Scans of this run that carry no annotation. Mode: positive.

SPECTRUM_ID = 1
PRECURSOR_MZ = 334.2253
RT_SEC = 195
Peak m/z, abundance
97.104, 5
107.086, 4
125.095, 8
199.132, 18
215.128, 100
216.131, 12
217.139, 5
334.222, 6

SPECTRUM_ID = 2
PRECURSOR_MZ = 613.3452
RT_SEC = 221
Peak m/z, abundance
303.055, 5
613.343, 100

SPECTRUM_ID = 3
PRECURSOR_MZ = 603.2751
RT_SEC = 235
Peak m/z, abundance
227.058, 42
228.062, 5
245.068, 48
246.072, 9
263.080, 28
264.087, 7
265.081, 3
415.164, 100
416.167, 21
417.165, 6
433.175, 4

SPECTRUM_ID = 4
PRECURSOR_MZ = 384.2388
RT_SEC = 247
Peak m/z, abundance
229.075, 10
247.087, 7
309.205, 13
327.219, 5
384.235, 100

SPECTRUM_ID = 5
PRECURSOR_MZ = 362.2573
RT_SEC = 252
Peak m/z, abundance
111.082, 3
135.117, 13
136.122, 3
153.127, 4
243.159, 100
244.161, 20
362.254, 14

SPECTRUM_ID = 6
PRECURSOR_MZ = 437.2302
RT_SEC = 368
Peak m/z, abundance
121.039, 26
139.049, 100
140.052, 10
141.056, 6
365.168, 11
366.165, 6
383.167, 6
384.185, 8
417.274, 12
435.283, 44

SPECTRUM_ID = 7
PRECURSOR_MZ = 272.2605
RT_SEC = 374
Peak m/z, abundance
104.070, 12
272.258, 100

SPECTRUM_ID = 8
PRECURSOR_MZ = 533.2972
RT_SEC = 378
Peak m/z, abundance
182.033, 7
191.039, 7
243.023, 5
263.060, 10
275.135, 9
347.092, 17
533.294, 100

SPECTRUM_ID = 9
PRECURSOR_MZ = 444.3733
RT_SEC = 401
Peak m/z, abundance
93.070, 4
95.086, 10
99.044, 19
105.069, 6
107.085, 4
109.101, 9
123.114, 4
133.101, 9
135.116, 3
147.116, 7
149.132, 3
153.090, 4
161.130, 3
175.146, 5
179.177, 4
245.226, 14
246.229, 3
263.238, 12
307.263, 100
308.266, 25
323.260, 4
325.272, 16
444.368, 41

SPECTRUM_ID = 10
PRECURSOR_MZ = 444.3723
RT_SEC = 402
Peak m/z, abundance
95.084, 6
99.043, 12
102.092, 4
105.071, 6
109.101, 7
110.102, 4
113.964, 4
115.963, 7
117.959, 3
119.087, 5
121.099, 6
123.115, 9
133.101, 10
147.117, 5
149.129, 3
153.088, 5
155.036, 5
161.132, 9
163.147, 6
165.165, 4
245.226, 15
263.235, 9
307.263, 100
308.265, 23
309.269, 5
323.256, 12
325.275, 9
444.367, 44

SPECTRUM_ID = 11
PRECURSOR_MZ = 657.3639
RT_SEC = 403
Peak m/z, abundance
305.117, 5
311.123, 7
411.144, 6
499.194, 8
515.357, 8
559.382, 5
577.391, 55
578.396, 16
579.398, 7
639.347, 12
640.352, 8
657.358, 100

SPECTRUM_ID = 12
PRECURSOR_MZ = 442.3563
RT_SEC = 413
Peak m/z, abundance
123.116, 3
153.127, 13
197.153, 4
243.208, 3
251.240, 4
261.222, 5
323.257, 100
324.260, 26
325.266, 5

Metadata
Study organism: Homo sapiens
MS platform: maXis
This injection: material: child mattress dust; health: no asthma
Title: Mattress Dust
Tags: asthma
